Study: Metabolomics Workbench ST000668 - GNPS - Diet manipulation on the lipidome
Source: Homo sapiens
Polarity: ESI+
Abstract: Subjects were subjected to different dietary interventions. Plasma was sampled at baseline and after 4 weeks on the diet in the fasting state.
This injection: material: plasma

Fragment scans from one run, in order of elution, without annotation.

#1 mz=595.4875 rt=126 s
mz,intensity
589.3267,100
570.4558,33
531.2744,10
371.2274,7

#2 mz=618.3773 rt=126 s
mz,intensity
618.3777,100
589.3258,51
88.1128,30
570.4560,16
531.2722,6
371.2265,3

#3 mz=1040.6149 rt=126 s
mz,intensity
510.3548,100
618.3778,19
1040.6221,16
589.3261,5

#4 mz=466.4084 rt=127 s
mz,intensity
466.4072,100
239.1477,27
403.3537,14
449.3615,14
431.3501,13
413.3406,11
421.3498,6
133.0853,6
279.2315,4
389.3397,2
395.3358,2
177.1132,2
259.0204,1
255.2344,1

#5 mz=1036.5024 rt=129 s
mz,intensity
531.2723,100
548.2986,46
1036.5062,32
526.4294,8
397.1990,5

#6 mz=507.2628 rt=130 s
mz,intensity
490.2187,100
377.0906,71
378.0941,58
434.1565,49
321.0276,36
433.1521,30
489.2153,29
322.0315,16
147.0200,8
165.0303,4

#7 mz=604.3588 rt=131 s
mz,intensity
532.3344,100
473.2600,61
532.2750,16
604.3633,5
327.2887,5

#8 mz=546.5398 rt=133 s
mz,intensity
531.2718,100
508.3755,19
531.3829,19
377.3258,10
119.0853,9
491.2235,7
411.1799,7
487.2826,6
397.2013,6
394.3493,5
263.1268,5
133.0638,5
531.1667,5
146.9802,5

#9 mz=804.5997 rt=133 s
mz,intensity
760.5762,100
804.6009,32
576.3299,18
553.2545,15
547.3307,13
531.2708,13

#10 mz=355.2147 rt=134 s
mz,intensity
331.2154,100
313.2036,75
352.3190,51
335.2934,38
295.1973,17
355.2123,15
153.0997,8
317.2755,7
135.1209,6
313.2320,6
56.9668,6
151.0931,5
219.1790,5
173.1422,4

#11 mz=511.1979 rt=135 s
mz,intensity
184.0722,100
511.1964,72
443.3323,48
455.1331,25
399.3058,24
492.3414,23
493.3472,8
185.0754,6
327.2883,6
355.2789,5

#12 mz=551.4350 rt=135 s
mz,intensity
531.2726,100
119.0853,18
263.1266,16
548.3007,13
397.1997,9
133.0642,7
534.2835,5
411.1805,5
510.3531,4

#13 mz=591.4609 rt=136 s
mz,intensity
589.3267,100
531.2734,25
591.4555,17
589.4292,12

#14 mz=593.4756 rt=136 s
mz,intensity
589.3251,100
591.4572,31
531.2722,26
591.3314,22
589.4280,13
593.4734,9

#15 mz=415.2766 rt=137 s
mz,intensity
151.0954,100
149.0234,54
333.3005,40
331.2125,39
313.2049,32
350.3230,23
378.3511,20
378.2662,18
167.0319,14
373.2472,9
391.3537,7
119.0849,7
295.1906,7
373.2177,7

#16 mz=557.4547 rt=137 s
mz,intensity
151.0954,100
331.2136,100
313.2044,72
350.3296,33
149.0216,32
378.2660,30
333.2982,29
378.3541,27
415.2597,24
373.2220,17
301.2118,16
391.2834,15
355.2534,14
373.2587,13

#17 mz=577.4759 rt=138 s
mz,intensity
532.2742,100
119.0848,98
569.2291,92
120.0877,40
577.4808,35
331.2137,30
569.4141,29
133.0645,24
333.2990,22
313.2048,18
151.0952,16
263.1280,15
559.4697,15
350.3240,12

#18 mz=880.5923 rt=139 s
mz,intensity
628.4951,100
617.4709,43
677.4785,29
415.2521,22
531.2711,14
548.2975,6

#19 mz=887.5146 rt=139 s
mz,intensity
628.4961,100
617.4696,47
677.4781,32
531.2700,29
415.2514,19
399.3059,19
548.2972,12

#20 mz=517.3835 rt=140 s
mz,intensity
517.3849,100
301.2101,37
237.1439,23
239.1581,14
321.2392,7
461.1939,7
405.1223,6
151.0987,4
333.2460,4
333.1417,3
333.2764,3
328.2831,3
133.1037,2
333.2976,2

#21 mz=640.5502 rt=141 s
mz,intensity
633.4503,100
640.5447,30
577.4802,23
595.4904,13
559.4697,12
584.4688,8
573.4162,6

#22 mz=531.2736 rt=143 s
mz,intensity
119.0856,100
531.2708,69
508.3711,38
133.0633,21
263.2367,6
263.1257,6
397.1949,5
411.1801,5
337.2744,4
117.0709,4

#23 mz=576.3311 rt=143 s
mz,intensity
531.2694,100
576.3276,62
119.0851,43
508.3721,18
133.0644,14
397.1982,13
263.1257,12
531.3754,7
411.1780,7
307.1163,5
235.1458,4

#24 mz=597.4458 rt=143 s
mz,intensity
531.2700,100
576.3277,83
597.4443,56
397.1997,15
263.1270,13
508.3726,12
411.1766,8
307.1144,6
561.4827,5
579.4904,5

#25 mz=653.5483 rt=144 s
mz,intensity
653.5396,100
597.4437,87
531.2698,69
576.3280,50
575.4638,50
59.0621,44
593.4711,43
279.2292,19
557.4536,18
610.4932,15
403.3579,9
411.1797,8
579.4923,8
328.2277,7

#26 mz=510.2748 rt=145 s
mz,intensity
496.4165,100
283.1736,74
184.0719,24
496.3368,20
479.3903,16
331.1451,13
235.1458,11
177.1115,9
133.0858,6
482.3200,5
341.3034,5

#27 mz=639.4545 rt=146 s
mz,intensity
589.4279,100
589.3246,28
531.2728,28
639.4539,27
548.3562,17
540.4435,17
489.2856,7

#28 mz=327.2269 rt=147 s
mz,intensity
327.2268,100
321.2085,12
137.0258,5
59.0602,3

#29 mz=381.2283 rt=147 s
mz,intensity
339.2219,100
357.2328,43
321.2085,35
339.2459,25
327.2319,20
335.2945,11

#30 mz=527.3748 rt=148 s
mz,intensity
501.3762,100
527.3785,18
239.1479,11
339.2214,9
452.3933,9
381.2692,6

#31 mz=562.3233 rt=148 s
mz,intensity
546.3538,100
487.2801,86
562.3263,25
341.3051,9

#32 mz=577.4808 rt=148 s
mz,intensity
546.3537,100
487.2791,73
562.3264,51
503.2513,9
577.4775,8
341.3046,7

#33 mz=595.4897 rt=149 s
mz,intensity
546.3511,100
487.2780,74
562.3251,50
577.4778,22
559.4701,9
503.2516,8
341.3049,5
560.4728,5

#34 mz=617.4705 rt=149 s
mz,intensity
617.4762,100
546.3534,13
487.2796,10
562.3268,7
577.4810,3
595.4368,3
337.2344,3
339.2517,2
595.4904,2
559.4700,1
560.4736,1
503.2517,1
341.3040,1
532.2784,1

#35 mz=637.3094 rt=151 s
mz,intensity
637.3037,100
581.2400,51
525.1785,14
393.0845,4
337.0224,4
469.1155,2

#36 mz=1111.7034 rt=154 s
mz,intensity
546.3516,100
581.2409,39
637.3030,36
1111.6993,22
525.1790,13

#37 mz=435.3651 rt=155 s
mz,intensity
239.1470,100
133.0856,50
417.3380,33
352.1991,10
133.1152,4

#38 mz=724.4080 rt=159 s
mz,intensity
724.4076,100
695.3548,36
88.1132,22
710.3907,4

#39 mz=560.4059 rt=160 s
mz,intensity
399.2719,100
560.4135,90
371.2416,89
525.3758,81
355.2832,71
227.1267,64
543.3879,17
189.1115,14
155.1424,8
125.0945,6

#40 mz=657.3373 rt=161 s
mz,intensity
640.3123,100
637.3029,39
581.2405,28
584.2497,26
657.3374,20
638.3055,15
525.1772,10
583.2460,9
639.3090,7
582.2431,5
528.1852,5

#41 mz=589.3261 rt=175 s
mz,intensity
553.2536,100
589.3237,42
59.0625,27
419.1830,4

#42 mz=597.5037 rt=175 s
mz,intensity
553.2520,100
589.3244,73

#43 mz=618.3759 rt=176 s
mz,intensity
553.2524,100
618.3760,93
589.3263,79
88.1128,53
597.4476,47
597.3060,31
562.4916,9
531.2718,5

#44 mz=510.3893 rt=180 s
mz,intensity
510.3857,100
104.1055,26
149.0239,26
391.2873,22
124.9972,18
411.2513,18
133.0625,15
195.1222,6
184.0753,6
59.0640,5

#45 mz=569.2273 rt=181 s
mz,intensity
531.2713,100
554.2576,66
569.2308,20
371.1003,16
355.0691,10
397.1982,8
538.3870,7
263.1302,6
539.3905,5
554.1702,5
223.0631,4

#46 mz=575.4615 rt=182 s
mz,intensity
531.2714,100
554.2556,76
569.2275,41
371.0997,21
355.0702,12
397.2032,12
538.3817,7
223.0657,7
263.1255,6
539.3793,5
299.0628,5
575.4582,5
411.1785,4
285.0027,4

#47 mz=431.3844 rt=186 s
mz,intensity
250.1759,100
284.2923,79
408.3054,61
149.0221,59
431.3806,58
236.1603,46
266.1690,33
391.2791,24
244.1904,22
362.3012,18
228.1938,16
406.2826,14
150.0888,12
284.3213,12

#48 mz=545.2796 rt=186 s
mz,intensity
435.1664,100
431.3824,73
250.1761,61
284.2924,51
229.0005,46
545.2772,40
408.3063,35
236.1598,33
266.1714,29
183.0398,24
149.0229,18
391.2823,17
173.1332,17
362.3024,14

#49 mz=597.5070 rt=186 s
mz,intensity
219.1729,100
435.1671,39
545.4145,28
562.4858,17
431.3820,15
229.0007,15
545.2775,14
250.1756,9
183.0416,8
284.2934,6
408.3049,6
597.5070,6
379.1059,5
319.2227,5

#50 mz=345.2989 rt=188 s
mz,intensity
327.2881,100
253.2496,40
328.0774,32
57.0713,21
81.0796,18
199.0240,17
313.3105,6
303.0780,6
259.0816,5
328.2039,4

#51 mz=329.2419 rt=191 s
mz,intensity
327.2859,100
329.2417,71
327.0734,20
302.3047,15
137.0248,5
233.0321,5
226.1442,5
153.0705,4
323.2304,4

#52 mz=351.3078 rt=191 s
mz,intensity
351.3066,100
327.2890,22
329.2411,17
341.2379,7
327.0780,4
323.2275,3
99.0640,3
333.2997,2
302.3076,2
327.3120,2
345.2291,2
233.0369,1
327.1861,1
277.2716,1

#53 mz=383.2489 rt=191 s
mz,intensity
327.2881,100
345.2982,49
351.3062,34
253.2520,19
341.2328,11
362.3250,8
359.2422,6
329.2431,5
271.2611,4

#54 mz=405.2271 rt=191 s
mz,intensity
327.2875,100
345.2983,45
351.3062,35
341.2366,23
383.2584,15
253.2507,14
359.2457,12
383.3276,12
405.2245,7
271.2603,7
329.2408,5
331.3156,5
401.2933,4

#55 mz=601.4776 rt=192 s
mz,intensity
599.4613,100
601.4742,26
327.2879,20
341.2351,19
220.1768,16
219.1748,15
345.2976,10
383.2817,9
359.2473,9
599.4075,8
351.3065,8
383.2505,5
443.2666,5
401.2907,5

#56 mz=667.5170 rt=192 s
mz,intensity
599.4603,100
601.4767,51
667.5149,50
341.2352,26
607.4980,19
327.2877,17
220.1770,13
359.2449,13
219.1735,12
351.3080,11
345.2946,11
383.2811,10
327.2204,9
599.4099,9

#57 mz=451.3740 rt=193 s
mz,intensity
413.2667,100
451.3736,71
301.1397,16
301.1601,7

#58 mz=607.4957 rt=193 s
mz,intensity
602.3533,100
413.2635,34
451.3711,33
602.4877,24
577.4753,13
607.4948,9
559.4675,8
166.0208,8
341.2333,7
219.1728,5
359.2442,5

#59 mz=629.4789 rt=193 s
mz,intensity
619.4871,100
602.3518,17
618.3253,14
339.2486,11
619.3316,9
413.2651,5

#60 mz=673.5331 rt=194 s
mz,intensity
619.4871,100
329.2402,52
673.5309,30
618.3270,21
638.4200,20
602.3528,20
619.3303,12
367.2786,9
339.2476,8
413.2642,6
602.4814,5
618.4750,4

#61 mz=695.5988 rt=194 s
mz,intensity
351.3058,100
619.4882,55
329.2405,49
673.5320,28
695.5992,23
638.4201,11
602.3533,10
367.2797,9
618.3283,9

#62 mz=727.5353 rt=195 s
mz,intensity
667.5151,100
351.3068,70
619.4885,23
443.2651,21
695.5947,18
607.4928,18
329.2414,13
673.5308,12
727.5368,11
341.2350,10
327.2188,8
383.2491,7
345.2283,6
638.4283,6

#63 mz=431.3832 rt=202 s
mz,intensity
149.0223,100
391.2821,34
167.0333,18
431.3804,12
279.1571,11
209.0804,9
191.0687,8

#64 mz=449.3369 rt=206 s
mz,intensity
284.2940,100
59.0624,94
149.0226,82
436.3391,52
391.2811,42
449.3354,12
279.1589,10
167.0329,9
191.0650,4

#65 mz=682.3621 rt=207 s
mz,intensity
637.3138,100
682.3644,34
659.2881,24
654.3365,16
581.2745,7

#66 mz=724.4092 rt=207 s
mz,intensity
637.3188,100
682.3570,52
659.2926,26
654.3330,11
581.2725,8
88.1130,5
599.4589,5
353.1882,4

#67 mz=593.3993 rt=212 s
mz,intensity
593.4006,100
391.2828,90
588.4427,78
399.2724,63
553.4055,46
532.2765,41
577.3345,30
227.1275,28
577.4832,26
356.2486,25
427.3042,24
383.3130,24
559.4755,20
492.4016,19

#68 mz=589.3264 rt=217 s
mz,intensity
341.3049,100
359.3157,49
59.0619,28
371.2771,24
589.3298,22
343.2475,19
497.3886,18
279.0910,18
267.2672,18
532.4166,17
515.3951,16
355.2846,16
229.1810,15
532.2793,14

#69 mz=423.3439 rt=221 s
mz,intensity
423.3419,100
383.3035,53
383.3268,47
365.3212,5

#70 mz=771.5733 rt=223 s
mz,intensity
413.2639,100
381.2955,80
771.5684,14
739.6013,10

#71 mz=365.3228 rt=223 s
mz,intensity
298.3094,100
365.3220,35
341.3051,12
267.2697,7
359.3100,5

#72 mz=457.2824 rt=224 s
mz,intensity
381.2961,100
149.0223,58
436.3419,37
391.2822,32
298.3112,12
167.0330,10
457.2760,9
365.3201,7
341.2366,7
279.1593,7
436.3774,4

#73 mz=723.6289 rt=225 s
mz,intensity
381.2950,100
365.3221,92
559.4676,41
391.2826,39
436.3379,34
279.2314,28
576.4915,28
723.6232,27
531.2708,25
457.2821,12
576.3242,11
298.3076,11
355.2471,11
279.1573,11

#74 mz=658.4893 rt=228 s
mz,intensity
658.4855,100
177.0899,44
312.3248,30
459.2601,6
256.2632,5
312.3585,4
133.0634,4
598.4245,3
656.3749,2
295.1906,2

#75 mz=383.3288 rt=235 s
mz,intensity
383.3291,100
336.3244,100
319.2975,54
301.2888,16

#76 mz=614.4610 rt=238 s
mz,intensity
614.4638,100
177.0896,79
492.4005,51
363.1711,27
475.2881,26
381.2925,18
358.3104,14
419.2316,11
133.0641,9
307.1081,7
415.2248,7
492.3231,6
251.0466,6
383.3110,5

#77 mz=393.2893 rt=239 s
mz,intensity
149.0222,100
150.0263,58
151.0275,31
393.2914,17
281.1664,9
167.0331,8
168.0363,8
169.0376,8
191.0660,7
209.0821,4

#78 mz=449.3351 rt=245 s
mz,intensity
59.0625,100
430.3867,64
449.3346,31
405.4177,15
297.2776,12

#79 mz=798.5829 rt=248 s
mz,intensity
391.2834,100
149.0225,17
780.5511,16
279.1577,8
570.4366,7
167.0330,6
544.4182,6
184.0723,5

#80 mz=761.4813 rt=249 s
mz,intensity
219.1737,100
761.4823,92
326.3407,24
744.4531,8
179.1055,4

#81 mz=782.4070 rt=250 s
mz,intensity
761.4809,100
782.4092,87
219.1730,53
744.4550,8
184.0724,5

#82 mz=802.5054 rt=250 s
mz,intensity
782.4100,100
761.4813,40
802.5065,33
782.5626,19
219.1738,5
59.0622,4

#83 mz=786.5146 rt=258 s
mz,intensity
766.4158,100
750.4406,35
786.5115,29
184.0720,4

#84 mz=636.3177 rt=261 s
mz,intensity
619.2913,100
589.2811,10
636.3177,10

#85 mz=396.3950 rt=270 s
mz,intensity
360.3211,100
59.0625,80
338.3413,39
383.3961,16
350.3405,7
383.3275,7

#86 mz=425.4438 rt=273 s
mz,intensity
344.3479,100
88.1127,37
362.3286,35
327.0764,7
321.3128,6

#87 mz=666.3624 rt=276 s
mz,intensity
621.3077,100
666.3647,77
643.2899,69
509.1809,15
565.2447,11
638.3325,8
453.1209,5

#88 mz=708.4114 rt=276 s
mz,intensity
708.4110,100
673.5246,100
184.0726,32
88.1127,18
621.3075,6
666.3651,5

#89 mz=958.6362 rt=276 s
mz,intensity
621.3080,100
958.6412,54
708.4124,22
673.5245,9
565.2450,7
509.1830,5

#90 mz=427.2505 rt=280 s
mz,intensity
427.2456,100
247.0103,16
265.0695,16
197.0299,14
198.9901,10
88.1132,8
297.0731,7
363.1363,5
345.1750,5
273.0669,5
229.0056,4
213.0056,4
214.9820,4
123.1175,3

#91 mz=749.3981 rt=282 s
mz,intensity
679.3591,100
721.4092,34
129.1021,17
749.3994,12
